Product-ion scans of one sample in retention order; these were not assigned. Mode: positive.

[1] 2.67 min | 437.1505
101.9514 85
143.9962 57
158.9597 62
167.0324 59
186.1182 60
198.0271 60
235.0045 60
239.1558 65
269.0959 60
278.0971 60
308.9797 65
320.0135 91
327.0533 62
331.0707 60
356.1928 62
357.2704 60
358.2763 91
358.9432 68
364.9736 71
365.1675 59
377.1620 88
393.1129 76
395.2936 72
397.1970 68
416.2953 69
420.1611 66
434.2812 100
435.2119 72

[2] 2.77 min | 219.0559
111.0482 14
120.0797 15
125.9787 20
131.0357 23
133.0156 16
133.1031 14
134.9537 33
134.9734 14
135.8881 16
138.0327 14
139.1079 16
144.0441 14
144.9530 14
152.9467 15
154.9910 14
158.0104 14
159.0326 15
162.9724 14
165.0582 16
178.9474 36
180.9841 17
183.0985 14
184.0069 14
201.1700 17
204.9354 17
208.0319 15
217.0999 100
219.0541 14

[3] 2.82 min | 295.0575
101.0012 12
121.1068 5
140.0083 5
143.0453 5
155.0705 4
155.9762 4
160.1303 19
163.0069 4
166.9967 5
185.0118 5
200.0908 6
202.0687 5
205.1921 5
211.0420 5
218.9748 8
219.0982 100
220.0996 21
233.1144 4
237.1049 8
255.1548 4
259.0856 5
273.1129 6
278.1507 4
292.1407 5
293.0901 5
293.1297 7
293.1894 5
293.2417 35

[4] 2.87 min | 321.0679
119.0852 43
131.0811 36
141.0199 43
149.0929 34
151.1000 36
162.9703 56
177.0427 34
177.0896 38
178.1060 42
180.9801 71
183.0633 34
204.1384 34
221.1469 33
233.1160 34
237.1414 36
239.1311 39
240.9851 100
245.1045 58
261.1078 95
262.1076 43
264.1216 53
272.9677 39
280.1159 34
283.1924 36
304.2052 34
319.0281 60
319.1503 76
319.2210 44

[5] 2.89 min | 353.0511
109.0992 18
113.0257 7
125.0912 13
127.1111 8
135.0056 9
142.0306 7
147.0782 8
167.1119 7
169.0837 7
175.1467 8
201.1556 12
227.0383 7
227.1251 15
249.1081 100
250.1148 8
257.1204 9
263.9340 9
271.9756 7
277.1056 8
285.0819 8
290.1131 9
309.1280 70
310.1306 11
336.2508 9
338.1533 7
351.1304 13
351.2105 11
351.2811 13

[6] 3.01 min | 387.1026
105.0323 24
123.0776 25
133.0592 22
138.0631 24
145.1038 21
147.1106 36
160.0856 29
167.9337 23
193.1186 33
198.0999 23
201.0909 24
206.9770 25
223.8211 24
245.0537 24
250.9730 23
257.1479 24
283.1451 30
308.9731 28
310.1455 28
310.3137 23
311.0726 38
326.9814 27
327.1540 86
329.1688 92
330.1987 37
330.2458 24
385.1445 31
385.1954 100

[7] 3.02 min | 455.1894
111.0482 46
119.0839 49
135.1167 51
137.0642 47
145.1063 54
149.0079 50
159.1153 45
163.0829 46
175.0364 43
177.0547 49
187.0723 48
199.1431 45
207.1374 48
209.0764 58
222.0889 61
235.0929 100
237.1101 74
241.0304 46
249.1134 70
251.1148 46
251.1401 47
255.1035 54
259.1620 69
291.1571 59
300.9150 50
318.1510 46
391.1467 45
393.2352 44

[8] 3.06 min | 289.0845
96.0559 8
121.0605 8
136.9762 9
137.9273 8
147.1120 8
153.0769 9
167.0682 9
179.1030 8
190.1270 12
198.1389 8
207.8996 9
210.1146 9
215.1456 9
229.1192 100
230.1222 29
231.0525 8
231.1200 8
233.0803 8
238.1411 8
248.9624 8
251.7369 10
261.9979 8
269.1649 8
269.8239 9
273.2147 15
281.1579 9
287.1163 8
287.1561 11

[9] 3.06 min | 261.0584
97.0609 10
119.0859 14
121.0635 12
138.0465 14
159.0398 11
160.0779 12
161.0940 11
162.0298 9
171.0055 9
173.1066 12
174.0635 12
179.1055 100
180.1067 14
180.9880 10
181.0871 12
181.1245 11
183.1493 11
192.0580 12
201.0888 52
219.1008 10
226.9004 9
232.1365 9
236.9941 9
243.1074 10
258.2784 15
259.0816 9
259.1201 10
259.1649 10

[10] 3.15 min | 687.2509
149.0978 10
221.0315 6
240.2371 6
255.0971 6
275.1682 6
283.1804 6
285.0150 6
289.1454 6
303.1177 7
305.1686 5
306.1879 6
340.1214 6
340.1471 6
353.1574 5
353.1985 7
353.2621 6
355.1847 100
355.2733 6
356.1936 24
357.1689 10
360.1203 7
396.7072 6
411.2642 5
443.2448 7
544.1449 6
551.1874 6
565.2324 6
685.3703 6

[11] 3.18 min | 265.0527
116.9281 15
117.0852 16
121.1015 30
133.0614 18
135.1154 17
137.0970 27
139.0726 15
143.9915 21
165.0888 14
167.0787 16
173.0976 17
177.0798 16
178.9808 14
179.0740 17
183.1172 14
189.0670 19
190.0642 19
197.1165 100
198.1195 27
206.0334 15
210.0802 15
211.1053 20
219.1011 24
221.0789 15
237.1016 15
247.2452 20
263.1236 41
263.1638 27

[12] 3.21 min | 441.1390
109.0995 48
159.1204 59
173.1357 55
201.0910 42
207.0344 64
209.0865 48
211.0649 45
215.1810 46
217.0912 54
229.1965 50
232.1066 44
241.1293 43
273.2251 51
284.9211 50
297.2165 98
298.2186 89
305.1255 76
314.1921 49
353.1875 53
377.2096 67
395.2143 92
396.2299 46
399.2186 65
407.2110 44
423.2196 100
430.7087 43
438.0919 43
439.2784 59

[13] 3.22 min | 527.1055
135.1260 12
149.0955 10
156.9941 11
173.0545 11
201.1870 10
218.7744 10
230.0558 10
252.9771 100
253.0373 10
254.9855 12
255.9998 16
351.2158 10
355.9189 10
381.1296 10
384.2709 10
397.2227 10
421.2306 10
429.2399 10
429.7471 12
441.2198 19
447.1285 11
463.2029 15
471.2082 10
509.1915 19
511.2885 11
524.2716 21
525.2336 15
525.2758 15

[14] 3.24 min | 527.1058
105.0691 13
121.1046 10
160.0883 12
173.0782 12
205.0466 13
215.0557 11
252.9765 100
253.9803 11
254.9893 11
273.1490 12
273.2246 11
313.1140 10
317.1371 12
328.9168 11
371.2387 11
425.2712 11
482.2084 20
485.1854 15
490.2024 10
490.2705 11
491.1897 11
492.2107 12
507.2299 14
508.2788 11
509.1885 12
510.2006 20
523.0629 11
525.2767 16

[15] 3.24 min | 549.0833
124.9625 22
167.0660 23
171.1075 21
179.1061 24
193.0469 23
246.0923 22
248.0596 21
273.2166 29
274.9581 100
275.9652 69
276.0241 24
276.9561 41
278.0013 25
306.1395 23
339.1903 24
389.1938 25
391.2219 24
412.1934 22
426.1621 24
464.2158 21
469.2409 22
504.1958 21
509.1629 24
513.2589 27
535.2196 24
535.2518 31
547.2498 23
547.2977 34

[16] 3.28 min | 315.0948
113.0598 61
145.1568 67
151.1483 70
158.1631 94
161.1298 67
164.9893 62
187.0724 62
191.8103 66
211.1421 59
218.1334 80
222.0595 61
236.0460 66
237.1521 65
239.0361 71
243.1917 86
253.0770 72
254.1290 62
255.1328 100
256.1012 70
256.1404 62
271.1139 61
283.1138 61
285.1384 68
297.1237 72
298.2772 66
311.7318 66
313.1738 82
315.0945 72

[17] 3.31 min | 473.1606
157.0938 5
159.1144 6
175.0700 6
183.0319 6
185.1333 7
250.1478 5
269.1012 6
273.2243 11
358.1747 5
391.2272 17
392.2325 7
393.2386 9
409.2363 27
410.2405 8
413.2611 8
419.2179 14
420.2202 8
421.2314 17
437.2318 80
438.2369 32
439.2491 17
440.2479 6
455.2405 100
456.2466 52
457.2568 23
458.2602 6
459.2698 7
471.2927 5

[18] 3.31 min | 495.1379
97.0630 33
119.0809 61
136.0365 32
147.1185 31
162.0782 31
167.1430 31
171.1125 32
175.0390 31
203.1419 63
205.0835 34
213.1543 34
215.1839 45
219.0790 34
221.0464 41
223.1161 33
239.1466 34
267.1020 32
275.1334 34
288.9319 42
367.1895 34
405.8068 32
446.2578 38
456.3010 40
459.2769 37
475.2721 57
475.3058 57
476.2621 32
493.3045 100

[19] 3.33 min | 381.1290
109.1001 32
129.0547 21
135.0820 21
136.1154 24
137.0270 24
141.0578 25
183.1173 22
202.9689 23
217.1176 21
254.1510 21
256.1024 20
256.1693 21
258.0741 20
259.1557 20
269.9878 20
273.1882 20
287.1623 20
301.2120 23
305.1323 100
313.1101 20
314.6789 30
315.1238 22
323.1544 20
329.1511 20
343.1925 23
345.1896 22
349.1529 26
379.2470 51

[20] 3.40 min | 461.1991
163.1412 14
188.1569 11
189.1615 22
195.0641 13
203.1788 19
233.1086 12
237.1169 13
243.2162 12
257.2243 12
273.2179 18
275.2341 25
293.1053 17
294.0971 12
315.1619 22
329.1719 12
366.9300 13
381.2029 19
407.2529 13
415.2755 12
423.2523 16
425.2664 100
426.2702 15
441.2653 13
442.2681 13
443.2758 34
444.2802 20
447.2573 14
459.2323 17

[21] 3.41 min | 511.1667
95.0834 42
119.0852 76
127.1112 46
152.1110 44
159.0806 46
177.8219 41
181.0792 38
193.0908 47
229.1360 51
254.1350 39
257.2244 41
274.1492 46
329.1472 46
335.2253 39
355.2056 46
355.8209 39
393.1955 41
423.2050 38
437.1537 38
451.2229 40
465.2668 86
467.2681 100
468.2771 50
469.2555 53
471.2403 41
475.2706 41
495.2513 40
509.2827 88

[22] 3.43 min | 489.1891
109.0993 11
121.0986 16
145.0968 15
177.0926 12
187.1460 12
195.0592 13
201.1625 11
253.1920 11
271.2077 13
273.2184 57
275.2314 14
288.2436 13
391.2606 24
392.2667 14
409.2706 33
410.2724 22
417.2440 14
429.2602 13
453.2637 24
454.2694 17
457.2608 17
471.2728 100
472.2748 54
473.2782 21
474.2852 11
475.2659 41
487.2650 15
487.2957 20

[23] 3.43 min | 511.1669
121.1024 26
151.1141 26
163.1504 24
165.0174 26
175.1524 25
211.1171 28
216.1308 23
231.1468 33
237.0351 23
243.1731 23
257.2280 23
274.1299 28
274.2233 43
293.1277 23
295.1309 25
315.2336 24
339.1757 25
419.2281 42
444.2555 25
453.2293 24
467.2765 100
468.2760 97
469.2590 46
473.1671 32
484.2336 28
492.2840 24
509.2477 38
509.2905 71

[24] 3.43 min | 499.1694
93.9577 23
135.1224 21
161.0919 20
161.1323 25
169.0574 23
173.0808 21
187.1501 36
188.0684 23
208.0674 23
215.1753 22
217.1823 22
219.1868 27
223.0232 22
274.2264 20
285.2270 21
302.1454 20
326.1296 23
334.2175 23
355.2212 23
364.1496 22
453.2166 22
453.2558 39
457.2780 30
482.2696 23
484.2633 22
485.2425 28
496.2831 28
497.2491 100

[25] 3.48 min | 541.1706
159.1179 15
167.0222 9
176.0646 8
177.0905 8
212.1040 8
237.0282 8
262.0950 8
267.0548 10
275.2377 10
286.0937 8
291.0836 10
297.2036 11
318.1192 8
396.1250 8
401.0230 9
431.2499 12
445.7453 8
480.2438 14
483.2310 8
483.2661 9
496.2783 9
497.2497 100
498.2581 24
516.2451 9
518.2453 8
525.2310 13
538.6311 8
539.2700 17

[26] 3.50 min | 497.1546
121.1010 17
143.1330 19
159.1146 17
175.1073 18
179.0685 16
191.0721 16
229.1540 18
256.2072 16
257.2274 27
277.1049 18
281.1713 16
361.2196 17
367.2080 22
374.1419 17
429.2970 16
433.2101 24
433.7279 17
436.4340 18
436.7208 16
439.2457 23
451.2423 20
451.2763 18
455.2469 16
476.2717 28
479.2335 18
494.2337 23
494.2759 37
495.2684 100

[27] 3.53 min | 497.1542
147.0469 34
150.1052 42
161.0923 34
175.0757 39
185.1421 44
193.0548 34
225.0370 33
243.0330 33
257.2300 35
270.1248 39
273.2227 54
277.0990 31
281.1547 31
283.2505 35
310.2888 33
365.1824 32
373.1612 33
437.2949 37
453.2623 33
457.2559 31
477.2043 31
479.2333 39
483.2686 41
483.3059 37
493.2237 35
494.2122 39
495.2317 57
495.2683 100

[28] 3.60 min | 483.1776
107.0530 4
119.0513 5
137.0529 5
149.0501 6
159.0369 4
161.0791 8
163.1044 5
167.0111 4
173.0830 5
179.0781 4
187.0970 5
192.9908 5
195.0053 5
206.9590 6
273.1479 4
274.0232 5
275.1606 7
297.0639 5
341.1048 7
393.1197 4
399.1436 7
439.1464 100
440.1494 43
441.1506 15
457.1470 10
458.1504 5
465.1132 6
481.1103 11

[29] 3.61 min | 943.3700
133.0623 6
171.0891 6
207.9658 6
311.9037 5
329.0727 5
395.2526 6
430.0660 5
431.0774 6
435.1266 5
439.1454 100
440.1490 32
441.1469 6
445.1353 5
448.1127 5
457.1566 10
478.7517 6
481.1140 6
483.1210 92
484.1240 40
485.1235 11
486.1219 7
487.1154 5
489.1346 6
493.1495 5
497.1032 6
530.1161 5
749.2418 5
927.6465 5

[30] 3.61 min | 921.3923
111.0480 8
135.0803 8
161.0829 12
166.9847 12
191.1209 7
243.0276 7
277.0548 9
283.0782 10
289.1696 8
379.1446 8
381.1648 20
382.1649 9
389.1261 12
397.1455 12
399.1660 11
407.1325 17
408.1406 7
425.1371 68
427.1401 10
443.1409 100
444.1459 21
458.1658 7
461.1477 92
462.1488 29
463.1562 18
466.1229 9
493.1380 9
505.1101 8

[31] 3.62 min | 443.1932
147.0711 23
159.0663 17
163.0956 28
175.0903 17
187.0904 26
191.1186 23
201.1007 20
255.1281 19
257.1465 34
259.1614 31
270.0758 18
271.1569 19
272.1668 18
273.1349 17
274.1398 19
275.1483 22
285.0595 18
297.0912 18
379.1443 36
380.1498 19
381.1607 71
382.1624 29
397.1471 21
407.1337 63
408.1310 29
425.1365 100
426.1461 57
441.1602 26

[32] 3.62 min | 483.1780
149.0817 3
159.0683 2
162.9851 3
179.0862 2
186.8387 3
196.0180 2
201.0976 2
257.1497 3
261.0083 3
263.3148 2
273.1375 2
355.1880 2
384.0606 3
400.1343 2
405.0747 3
423.1578 5
433.4974 2
439.1462 100
439.2185 3
440.1493 25
441.1497 3
449.1420 2
457.1516 9
465.0663 4
465.1219 4
469.0901 2
481.0755 4
481.1382 6

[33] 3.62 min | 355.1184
100.9567 37
103.0322 44
109.0653 41
111.0438 39
121.0611 42
124.0144 49
157.0511 32
177.0394 41
177.9352 41
220.8640 38
224.9033 41
232.0755 39
242.9719 36
245.1537 44
261.8576 39
271.0477 33
293.0282 52
295.0727 100
297.0622 24
297.0880 39
302.8042 33
307.0251 32
307.0948 36
310.9699 42
337.1591 38
339.1347 39
343.0982 51
353.1461 47

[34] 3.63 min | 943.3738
237.0389 5
273.1316 4
289.0809 5
314.0719 4
327.9838 4
385.3366 4
413.1549 5
439.1452 81
440.1454 15
441.1518 8
445.1648 5
449.1319 4
457.1538 14
461.0877 4
462.1435 4
480.1328 4
481.0923 5
481.1371 6
483.1240 100
484.1211 47
489.1507 5
498.1503 5
499.1187 4
512.0916 4
525.1146 6
552.0603 5
673.4334 5
898.0083 6

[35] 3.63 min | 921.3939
177.1241 11
191.1171 15
205.1323 11
248.9437 11
255.0420 10
255.1290 21
257.1432 15
269.0664 10
285.1737 14
348.0886 11
362.9994 11
381.1585 27
382.1646 14
407.1380 11
417.0543 12
423.1218 21
425.1360 61
426.1481 17
427.1485 21
437.0993 12
443.1437 69
444.1461 14
445.1213 11
461.1445 100
463.1582 12
465.1267 11
519.0640 15
902.3657 12

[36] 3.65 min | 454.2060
109.0964 37
122.0941 36
138.0655 43
148.0405 43
150.0564 44
161.0590 41
161.1322 42
176.0620 37
176.1096 36
178.0770 38
180.0641 100
181.0692 76
182.0802 76
187.1486 76
189.0999 38
202.0827 40
216.0957 59
257.2081 41
275.0893 39
311.2119 39
313.1772 41
389.2289 37
401.2184 49
405.0498 44
411.2486 37
413.2766 39
423.2316 38
423.2751 63

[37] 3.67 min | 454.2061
109.0984 24
112.1497 23
120.0433 23
122.0621 22
144.0846 18
150.0543 26
163.0728 19
180.0652 100
181.0691 26
182.0788 56
185.1288 19
199.1544 20
204.1048 17
229.1242 18
230.9530 19
232.1278 17
249.1638 22
257.2310 17
299.2296 25
375.2749 17
386.2485 25
394.2779 21
395.2720 17
404.2487 22
411.1635 19
412.2617 19
422.2668 34
436.2891 18

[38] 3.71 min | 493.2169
149.1285 7
163.1529 9
187.1466 10
189.1601 7
199.1432 7
223.0181 6
257.2280 7
273.2162 7
275.2376 15
355.2271 6
377.2820 5
409.2697 100
413.2739 4
421.7126 5
429.2563 6
432.2743 5
443.2809 6
453.2575 11
453.2950 20
457.2584 15
458.2550 7
458.2853 7
473.2795 6
475.2693 30
476.2700 10
476.3032 13
479.2393 6
491.2683 12

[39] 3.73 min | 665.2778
107.0876 76
185.1496 68
186.1535 71
187.1648 68
190.0642 69
201.0853 74
226.1431 79
231.1284 87
275.1056 84
301.0393 79
341.1240 77
355.2583 69
357.1285 79
416.1451 82
443.2591 82
451.2780 76
453.1653 68
467.2641 68
469.2964 76
479.2543 71
481.2515 71
482.2865 71
495.2580 77
529.2513 100
586.8558 76
590.1720 73
640.2782 84
651.3193 68

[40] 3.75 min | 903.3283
173.0205 5
189.0146 5
294.9529 5
297.2151 4
298.2256 6
315.2233 4
364.9244 5
365.2095 5
368.1624 5
399.2001 6
415.2933 6
437.1883 20
439.1946 5
461.2150 7
463.2434 100
464.2479 37
465.2645 10
466.2497 6
467.2623 6
475.2658 5
482.2540 7
486.2670 5
498.2566 4
499.2588 4
567.0839 5
615.2256 5
783.9860 4
901.4447 5

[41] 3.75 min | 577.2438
159.0715 74
177.0137 81
186.0423 68
186.1563 63
201.1587 78
217.1939 72
224.1428 79
229.0007 63
237.1446 76
239.0544 68
275.2443 81
281.1617 63
282.0132 65
301.1879 72
361.1786 65
409.1446 74
471.2945 72
481.5310 66
486.2846 72
493.9583 78
496.2428 65
496.2783 71
497.2824 84
526.7415 81
533.3009 71
534.2641 72
574.3281 69
575.2365 100

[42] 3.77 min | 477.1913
109.0998 15
121.1001 16
135.1144 26
145.1005 24
147.1158 18
161.1340 29
167.0305 20
168.0471 13
179.1459 13
185.0446 12
187.1479 28
189.0916 12
215.1809 14
232.1095 12
255.1321 18
257.2234 13
275.2348 38
413.2726 17
437.2629 16
439.2423 14
441.2614 51
442.2678 18
457.2914 18
459.2704 100
460.2747 59
461.2891 15
462.2735 13
475.2646 15

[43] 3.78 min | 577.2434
162.1390 58
163.1515 64
187.1076 66
196.9729 73
229.1422 69
245.2406 70
249.0726 64
275.2178 64
347.2481 66
365.2169 59
396.2674 59
419.2247 62
429.2603 65
434.2507 62
453.2015 68
454.2587 59
463.2682 66
484.2856 73
496.3002 72
500.7652 58
507.2873 65
528.3179 72
529.2651 100
535.2650 61
551.2837 64
575.2224 87
575.2800 78
575.3345 70

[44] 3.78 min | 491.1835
131.0857 5
134.1055 6
135.1175 5
137.0583 8
177.1687 6
187.1409 8
211.1400 5
217.0453 5
231.1405 6
255.2116 7
257.2215 6
273.2213 7
274.2086 6
276.2354 8
297.2149 5
309.1326 6
331.1784 6
338.1463 5
361.1582 6
429.2619 6
430.2649 7
450.2641 6
451.2054 6
453.2570 6
471.2630 8
472.2691 6
473.2891 8
489.2988 100

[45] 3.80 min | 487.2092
107.0855 26
109.1004 33
119.0887 28
120.0927 28
135.1180 45
147.1146 30
163.1108 35
187.1477 41
195.0257 27
201.1615 29
241.1941 31
257.2244 32
269.1905 30
275.2365 39
276.2562 29
305.1736 28
311.1941 27
373.2408 32
419.2276 29
429.2149 37
429.2616 49
432.7178 27
447.2711 31
469.2931 50
471.2704 100
472.2823 29
485.2498 29
485.2877 65

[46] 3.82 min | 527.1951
119.0845 21
121.0958 7
163.1160 7
171.1334 7
231.2012 7
251.0502 14
273.2193 7
276.2390 7
294.1744 7
325.1600 7
357.0386 8
379.1551 9
394.2108 8
401.1866 9
405.2261 7
407.1229 9
455.2224 8
466.2586 7
476.1887 8
481.2901 56
483.3070 100
484.3087 18
491.2955 7
500.2671 7
509.2561 7
511.3051 8
517.2495 8
525.2819 64

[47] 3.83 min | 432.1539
98.9700 10
105.0722 11
107.0836 10
111.0483 11
115.0552 14
119.0842 100
120.0858 11
122.0128 13
129.0536 11
133.1144 11
135.0784 41
136.0798 16
143.0833 13
144.0298 11
159.0853 12
169.0957 14
185.0168 13
187.1432 10
226.9479 19
281.1338 26
295.1205 18
355.1837 31
367.1469 22
370.2693 11
375.2635 11
415.2103 86
416.0237 11
416.2101 29

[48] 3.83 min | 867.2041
155.1026 2
175.1102 2
176.1519 3
226.9489 2
239.1037 2
273.2198 4
292.2970 3
293.1481 2
327.9287 2
413.2605 3
423.2097 3
430.9155 3
437.1916 15
438.1923 6
438.2450 3
453.1660 100
454.1694 34
455.1668 17
456.1606 4
466.2586 2
469.4176 2
477.3009 3
483.3057 2
496.2032 3
511.2708 2
531.2129 3
643.3060 3
762.3371 2

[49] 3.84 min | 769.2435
355.1862 22
356.1883 5
437.1930 100
438.1948 22
439.1965 4
440.1924 1

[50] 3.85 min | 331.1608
97.9907 16
107.0846 21
119.0858 18
121.1043 26
133.0988 29
134.9782 17
141.0887 17
149.1321 18
157.0965 16
161.1324 18
174.0902 16
179.0000 19
185.0992 16
185.1260 17
190.0809 19
195.1372 19
197.1320 17
199.1097 16
203.1443 17
216.0725 19
251.1657 16
255.1719 100
271.1304 17
272.1314 18
273.1195 20
277.0368 17
280.1336 16
290.1360 19

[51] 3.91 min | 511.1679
193.0448 3
223.0626 3
235.0167 3
237.0334 4
303.1247 3
361.1255 3
362.2418 4
390.1595 3
408.2072 3
428.7410 3
429.2640 7
430.2739 4
437.2280 3
437.2698 3
451.2409 3
467.2757 100
468.2767 28
469.2744 8
470.2715 6
474.1886 3
487.2722 3
490.2779 5
491.3032 6
493.2551 15
494.2529 5
495.2546 4
497.2387 3
509.2542 9

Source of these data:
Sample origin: Cyanobacteria
MS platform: maXis
Preparation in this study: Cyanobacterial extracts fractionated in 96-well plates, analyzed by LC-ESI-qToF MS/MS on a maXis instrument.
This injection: method: LC-ESI-qToF MS/MS, maXis
Dataset: Cyanobacteria
Repository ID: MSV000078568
